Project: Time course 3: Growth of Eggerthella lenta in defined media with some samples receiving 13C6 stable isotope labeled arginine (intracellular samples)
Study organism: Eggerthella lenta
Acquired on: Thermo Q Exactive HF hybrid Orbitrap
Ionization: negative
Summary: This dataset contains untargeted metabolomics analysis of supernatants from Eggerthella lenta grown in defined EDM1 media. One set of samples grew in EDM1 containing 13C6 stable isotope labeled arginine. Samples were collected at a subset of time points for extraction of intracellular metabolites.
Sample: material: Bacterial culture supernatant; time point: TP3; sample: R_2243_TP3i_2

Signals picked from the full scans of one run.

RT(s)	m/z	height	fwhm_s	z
575	272.0109	1.6e4	3	-
575	254.9136	1.3e4	12	-
576	135.0299	8.7e4	15	-
576	328.9845	5.9e4	6	-
576	277.0129	4.8e4	6	-
576	198.9178	4.5e4	21	-
576	417.0697	3.7e4	5	-
576	380.9562	3.2e4	7	-
576	365.0978	2.8e4	6	-
576	174.9469	2.1e4	20	-
576	363.0975	2.1e4	4	-
576	147.0299	2.0e4	12	-
576	304.9678	1.8e4	3	-
576	293.1761	1.7e4	55	-
576	187.0180	1.7e4	5	-
576	128.0097	1.4e4	8	-
576	367.0933	1.4e4	5	-
576	134.9434	1.3e4	19	-
576	301.9684	1.2e4	3	-
576	284.9161	4.8e4	20	-
576	510.8598	2.7e4	13	-
577	412.8827	1.4e5	22	-
577	434.8648	5.4e4	19	-
577	132.9463	3.6e4	18	-
577	630.8190	1.4e4	7	-
578	117.9287	1.7e5	10	-
578	336.8876	7.8e4	19	-
578	114.9341	7.5e4	30	-
578	382.9564	5.9e4	8	-
578	91.0200	5.6e4	14	-
578	346.8429	4.2e4	9	-
578	118.9269	4.1e4	27	-
578	98.9392	3.5e4	26	-
578	532.8420	3.2e4	20	-
578	133.0143	2.8e4	14	-
578	384.9517	2.1e4	7	-
578	91.0003	2.0e4	13	-
578	194.9970	1.8e4	14	-
578	564.7789	1.7e4	22	-
578	482.9290	1.4e4	9	-
578	158.9254	1.4e4	10	-
578	343.9950	1.4e4	11	-
578	281.0089	1.3e4	5	-
579	280.0433	3.3e4	4	-
579	330.9850	2.5e4	7	-
579	502.9155	2.1e4	6	-
579	450.9442	1.3e4	6	-
579	289.0333	5.9e4	5	-
579	387.0104	2.0e4	5	-
579	113.9889	1.9e4	19	-
579	284.9793	1.7e4	5	-
580	111.0200	1.2e5	8	1
580	194.9244	6.1e4	9	-
580	480.9335	3.3e4	8	-
580	279.0133	2.6e4	8	-
580	231.8641	2.2e4	13	-
580	600.8930	1.8e4	8	-
580	148.9390	1.6e4	12	-
580	118.9327	1.4e4	14	-
581	96.9603	1.5e5	11	-
581	192.9289	1.4e5	11	-
581	96.9726	6.6e4	7	-
581	198.8945	5.8e4	15	-
581	92.9290	2.9e4	12	-
581	154.9050	2.4e4	10	-
582	146.9235	1.0e5	11	-
582	148.9188	4.6e4	10	-
582	194.9005	3.8e4	19	-
582	116.9528	1.7e4	5	-
582	544.7974	1.2e4	11	-
582	96.9875	5.9e4	8	-
582	210.9625	4.4e4	22	-
582	96.9736	2.5e4	19	-
582	298.8672	1.7e4	8	-
583	446.8206	3.1e4	11	-
583	444.8201	2.9e4	22	-
583	320.8493	1.2e4	10	-
584	197.8950	8.5e4	18	1
584	357.0435	3.2e4	3	-
584	348.8435	3.0e4	11	-
584	296.8718	2.9e4	14	-
584	200.8902	1.8e4	15	-
584	318.8537	1.7e4	14	-
584	363.8763	1.6e4	17	-
584	370.8254	1.6e4	13	-
584	63.9926	1.6e4	23	-
584	468.8025	1.6e4	12	-
585	178.8843	7.2e4	18	-
585	237.8977	5.4e4	21	-
585	179.8921	4.9e4	14	-
585	294.8715	4.4e4	17	-
585	231.8688	3.1e4	8	-
585	186.9340	2.9e4	26	-
585	266.8823	2.1e4	14	-
585	259.8586	2.0e4	14	-
585	299.9192	1.6e4	8	-
585	212.0203	1.6e4	23	-
585	662.1027	1.4e4	3	-
585	230.9407	1.3e4	8	-
585	231.9426	1.2e4	16	-
